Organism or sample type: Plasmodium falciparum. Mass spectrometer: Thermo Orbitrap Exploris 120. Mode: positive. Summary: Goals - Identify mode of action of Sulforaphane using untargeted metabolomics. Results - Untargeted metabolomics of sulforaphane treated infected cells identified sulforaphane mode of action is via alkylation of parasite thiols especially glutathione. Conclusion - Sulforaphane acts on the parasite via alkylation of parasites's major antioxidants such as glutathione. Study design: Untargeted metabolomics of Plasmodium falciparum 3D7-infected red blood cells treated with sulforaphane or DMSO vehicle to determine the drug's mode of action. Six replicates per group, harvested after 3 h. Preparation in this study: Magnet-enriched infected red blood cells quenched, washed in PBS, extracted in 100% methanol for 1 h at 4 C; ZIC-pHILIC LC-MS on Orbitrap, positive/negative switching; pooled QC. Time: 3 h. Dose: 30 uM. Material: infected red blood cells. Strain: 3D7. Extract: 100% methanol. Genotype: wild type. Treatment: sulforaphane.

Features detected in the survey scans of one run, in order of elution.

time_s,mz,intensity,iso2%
838,659.671,9.8e5,-
838,709.971,4.3e5,-
838,716.475,4.2e5,-
838,658.747,3.0e5,-
838,704.972,2.9e5,-
838,713.140,2.5e5,-
839,156.077,1.3e6,-
839,471.354,9.8e5,-
839,778.245,5.4e5,-
839,715.228,5.0e5,-
839,952.299,3.8e5,-
839,778.062,3.7e5,-
840,714.476,2.5e6,-
840,779.883,1.5e6,-
840,659.825,1.1e6,-
840,713.391,1.0e6,-
840,659.902,7.9e5,-
840,340.246,7.8e5,-
840,952.522,7.1e5,-
840,778.336,6.2e5,-
840,714.308,4.5e5,-
840,660.133,4.2e5,-
840,356.254,3.0e5,-
840,781.426,2.7e5,-
840,383.218,2.7e5,-
840,180.894,2.5e5,-
841,857.270,9.4e5,-
841,952.411,4.1e5,-
841,659.517,3.7e5,-
841,769.333,3.5e5,-
841,122.081,3.3e5,-
841,710.974,3.3e5,-
842,74.096,2.3e6,-
842,857.370,1.6e6,-
842,89.071,1.6e6,-
842,104.071,9.5e5,-
842,659.748,8.8e5,-
842,857.670,6.9e5,-
842,705.056,4.7e5,-
842,308.091,3.7e5,-
842,475.873,3.3e5,-
842,709.805,2.9e5,-
842,419.295,2.9e5,-
843,285.743,7.6e5,-
843,349.766,6.7e5,-
843,340.775,3.7e5,-
843,327.682,3.6e5,-
843,715.310,3.6e5,-
843,433.310,3.1e5,-
843,711.139,2.5e5,-
843,462.349,7.4e5,-
843,660.057,3.7e5,-
844,696.538,1.3e6,-
844,659.671,1.0e6,-
845,349.265,1.8e6,-
845,659.979,8.4e5,-
845,697.522,4.3e5,-
845,711.057,4.0e5,-
845,769.242,3.8e5,-
845,144.927,3.5e5,-
845,768.969,3.5e5,-
845,78.956,2.5e5,-
846,432.307,1.3e6,-
846,779.245,8.3e5,-
846,679.473,4.3e5,-
846,227.169,3.9e5,-
847,75.502,2.6e6,-
847,72.081,2.2e6,-
847,88.076,1.1e6,-
847,160.901,4.9e5,-
847,195.123,2.9e5,-
848,453.360,9.5e5,-
848,372.249,5.5e5,-
848,952.633,5.0e5,-
848,413.790,5.0e5,-
848,679.542,4.1e5,-
848,769.061,3.5e5,-
848,857.972,3.3e5,-
848,343.306,3.1e5,-
848,259.165,2.7e5,-
849,340.270,9.2e5,-
849,713.725,6.5e5,-
849,227.181,4.6e5,-
849,713.810,3.2e5,-
849,265.886,2.6e5,-
850,176.875,1.3e6,-
851,75.502,2.5e6,-
851,697.542,5.9e5,-
851,160.901,5.6e5,-
853,298.814,4.4e5,-
853,216.868,2.8e5,-
854,341.764,1.6e6,-
854,340.246,8.7e5,-
854,389.255,4.9e5,-
854,340.747,3.7e5,-
854,227.168,3.3e5,-
854,342.265,3.3e5,-
854,472.357,3.1e5,-
855,453.327,7.9e5,-
855,227.169,3.0e5,-
856,360.236,2.7e5,-
857,340.249,6.3e5,-
857,854.094,2.4e5,-
857,679.481,2.4e5,-
858,857.169,3.0e5,-
861,359.739,1.9e6,-
861,132.121,1.3e6,-
863,75.502,1.9e6,-
863,414.744,4.5e5,-
864,376.788,4.2e5,-
864,129.102,3.3e5,-
865,106.086,1.7e6,-
865,472.321,1.2e6,-
865,714.643,1.1e6,-
866,491.801,5.9e5,-
866,79.719,8.4e5,-
866,79.831,3.2e5,-
866,678.655,2.9e5,-
866,514.700,2.7e5,-
867,676.657,4.7e5,-
867,266.135,4.6e5,-
867,267.129,2.8e5,-
868,178.873,2.2e6,-
868,96.928,1.2e6,-
868,439.221,4.6e5,-
869,314.788,1.5e6,-
869,340.273,4.7e5,-
869,227.183,2.5e5,-
869,234.840,2.4e5,-
870,411.189,1.7e6,-
870,719.471,1.6e6,9
870,316.786,5.8e5,-
870,252.049,2.7e5,-
871,637.357,4.1e5,-
871,340.246,3.3e5,-
871,251.175,2.5e5,-
872,146.165,5.2e5,-
872,370.754,5.1e5,-
873,326.049,9.7e5,-
873,638.701,5.0e5,-
873,476.744,4.8e5,-
874,72.081,1.9e6,-
874,205.155,3.6e5,-
874,779.610,2.6e5,-
875,179.128,1.0e6,-
875,214.647,8.8e5,-
875,232.842,7.5e5,-
875,243.981,5.5e5,-
875,876.569,2.5e5,-
876,412.193,3.5e5,-
876,778.612,2.5e5,-
877,640.699,2.7e5,-
877,651.373,3.7e5,-
877,776.613,3.2e5,-
877,576.700,3.1e5,-
877,416.742,2.7e5,-
877,232.040,2.5e5,-
878,185.128,1.3e6,-
878,179.630,1.0e6,-
880,243.158,3.2e5,-
882,74.096,2.2e6,-
882,185.128,1.9e6,-
882,368.243,3.0e5,-
883,358.247,4.1e5,-
883,225.132,4.0e5,-
883,227.183,2.9e5,-
883,357.265,2.6e5,-
884,72.081,2.0e6,-
886,340.246,4.5e5,-
887,340.273,3.5e5,-
887,180.105,2.9e5,-
888,207.639,2.6e5,-
889,75.502,1.8e6,-
889,115.123,1.5e6,-
889,222.112,6.2e5,-
889,714.894,3.0e5,-
890,298.814,3.4e5,-
891,340.246,4.8e5,-
892,118.123,1.0e6,-
892,238.155,3.3e5,-
893,74.096,2.4e6,-
893,351.752,3.9e5,-
895,180.105,4.0e5,-
895,160.901,3.9e5,-
897,599.402,1.6e6,-
897,724.570,1.5e6,-
897,309.166,6.7e5,-
897,461.139,3.9e5,-
897,714.559,2.4e5,-
898,75.502,1.6e6,-
898,227.168,2.8e5,-
898,701.494,2.2e6,10
898,89.107,8.4e5,-
898,340.246,4.3e5,-
898,375.240,3.0e5,-
899,175.144,1.2e6,-
899,351.251,9.1e5,-
899,167.089,2.6e5,-
900,72.081,2.7e6,-
900,123.055,1.3e6,-
900,72.044,9.3e5,-
900,100.112,6.0e5,-
900,340.273,4.2e5,-
900,475.873,3.6e5,-
901,190.163,2.0e6,-
901,340.249,4.0e5,-
902,298.187,9.2e5,-
903,252.163,1.8e6,-
903,75.502,1.3e6,-
903,149.128,3.3e5,-
904,600.405,5.7e5,-
905,475.326,2.4e6,-
905,88.076,1.1e6,-
905,133.133,7.3e5,-
906,136.079,7.3e5,-
906,130.086,6.3e5,-
906,190.157,3.5e5,-
907,189.165,3.4e5,-
908,104.100,4.0e5,-
909,72.081,2.2e6,-
909,105.104,8.3e5,-
909,556.443,9.5e5,-
910,418.291,1.6e6,-
910,72.044,9.4e5,-
910,123.040,3.4e5,-
910,167.089,2.8e5,-
911,104.109,1.6e6,-
911,88.112,2.4e5,-
912,337.899,1.5e6,-
912,104.110,1.0e6,-
912,104.103,7.8e5,-
912,342.855,3.3e5,-
912,257.153,3.0e5,-
913,209.165,3.6e5,-
914,118.086,2.5e6,-
914,100.112,5.3e5,-
914,239.149,3.6e5,-
914,300.265,3.3e5,-
914,194.084,2.8e5,-
915,133.097,8.4e5,-
915,145.133,3.0e5,-
918,180.105,4.0e5,-
918,212.089,2.8e5,-
920,234.077,9.9e5,-
920,272.233,8.7e5,-
920,72.044,7.2e5,-
920,310.075,3.8e5,-
920,395.215,2.7e5,-
921,116.071,1.7e6,-
921,115.087,6.5e5,-
922,194.084,3.6e5,-
922,104.071,9.9e5,-
922,212.089,2.8e5,-
922,227.168,2.5e5,-
924,212.102,2.6e5,-
925,262.888,9.6e5,-
925,274.959,3.2e5,-
925,194.084,3.0e5,-
926,519.814,3.3e5,-
926,308.091,2.9e5,-
927,514.859,8.1e5,-
929,88.076,8.3e5,-
929,284.870,2.8e5,-
930,123.055,1.2e6,-
932,180.105,2.6e5,-
933,118.086,2.0e6,-
933,89.071,1.7e6,-
933,266.115,6.7e5,-
935,72.081,1.1e6,-
935,88.076,7.9e5,-
939,118.086,1.6e6,-
940,166.089,2.1e6,-
940,89.071,1.7e6,-
940,267.108,2.5e5,-
941,194.084,2.8e5,-
944,118.086,1.7e6,-
945,194.084,2.7e5,-
947,74.096,2.3e6,-
947,104.071,8.6e5,-
947,189.135,3.8e5,-
947,169.095,3.2e5,-
948,84.081,1.3e6,-
948,434.199,8.4e5,8
949,212.088,2.4e5,-
953,104.071,7.7e5,-
955,250.051,6.3e5,-
956,72.081,1.4e6,-
956,89.071,1.3e6,-
957,166.089,1.9e6,-
962,118.086,2.3e6,-
963,166.089,2.2e6,-
963,89.071,1.7e6,-
963,72.044,5.2e5,-
964,104.071,1.1e6,-
965,212.088,3.3e5,-
966,118.086,2.1e6,-
968,212.089,2.5e5,-
970,118.086,2.1e6,-
970,166.089,2.1e6,-
970,89.071,1.5e6,-
973,74.060,4.9e5,-
973,100.112,4.8e5,-
974,104.071,1.0e6,-
974,102.055,7.0e5,-
975,118.086,2.2e6,-
975,213.095,2.6e5,-
978,212.090,4.1e5,-
979,171.113,1.5e6,-
979,97.991,2.6e5,-
980,88.076,9.5e5,-
981,175.119,6.4e5,-
982,214.091,2.2e6,-
982,171.113,1.6e6,-
983,74.060,5.0e5,-
984,100.112,4.7e5,-
985,123.055,1.5e6,-
988,166.089,1.9e6,-
989,118.086,2.5e6,-
989,104.071,1.2e6,-
989,212.088,5.0e5,-
990,102.055,8.1e5,-
992,123.055,1.4e6,-
992,419.295,3.0e5,-
993,214.091,2.7e6,-
993,72.081,1.5e6,-
993,89.107,4.3e5,-
995,194.084,3.5e5,-
996,88.076,1.1e6,-
996,104.071,1.0e6,-
996,175.115,6.9e5,-
999,171.113,1.9e6,-
999,176.116,1.3e6,-
999,127.098,9.9e5,-
999,175.123,9.9e5,-
999,130.097,7.1e5,-
999,175.114,7.1e5,-
999,212.089,5.9e5,-
999,433.310,4.5e5,-
999,175.112,3.1e5,-
999,157.108,2.9e5,-
999,70.065,2.8e5,-
999,114.055,2.6e5,-
999,212.086,2.5e5,-
1000,158.092,6.2e5,-
1000,197.101,3.8e5,-
1001,349.231,7.5e5,-
1001,597.295,2.6e5,-
1002,432.307,1.7e6,-
1002,116.071,8.1e5,-
1002,178.144,5.4e5,-
1002,241.155,4.4e5,-
1002,245.186,3.2e5,-
1002,460.338,3.2e5,-
1003,462.205,6.9e5,-
1004,175.115,5.4e5,-
1005,175.114,7.4e5,-
1005,175.127,2.4e5,-
1006,166.089,1.8e6,-
1006,113.107,5.9e5,-
1008,212.103,4.5e5,-
1010,102.055,1.0e6,-
1012,72.081,1.5e6,-
1012,88.076,1.1e6,-
1013,171.113,2.0e6,-
1013,212.088,7.4e5,-
1014,212.089,8.1e5,-
1015,118.086,2.4e6,-
1015,186.124,4.5e5,-
1016,239.139,6.8e5,-
1016,289.093,4.3e5,-
1017,123.055,1.6e6,-
1017,104.071,1.3e6,-
1019,128.071,7.7e5,-
1019,284.197,4.4e5,-
1021,102.055,1.2e6,-
1024,171.113,2.2e6,-
1024,72.081,1.5e6,-
1026,166.089,1.6e6,-
1026,104.071,1.2e6,-
1026,212.088,7.5e5,-
1026,122.081,7.0e5,-
1026,255.097,2.5e5,-
1027,102.055,1.2e6,-
1028,122.081,7.4e5,-
1028,100.039,2.6e5,-
1028,146.081,2.6e5,-
1028,333.169,2.5e5,-
1030,86.060,2.6e5,-
1032,102.055,1.3e6,-
1033,118.086,2.5e6,-
1033,289.097,7.2e5,-
1033,113.107,6.1e5,-
1034,89.071,1.3e6,-
1034,290.089,7.2e5,-
1035,123.055,1.5e6,-
1039,74.060,5.4e5,-
1040,118.086,2.4e6,-
1040,212.089,1.1e6,-
1040,106.086,5.2e5,-
1041,102.055,1.4e6,-
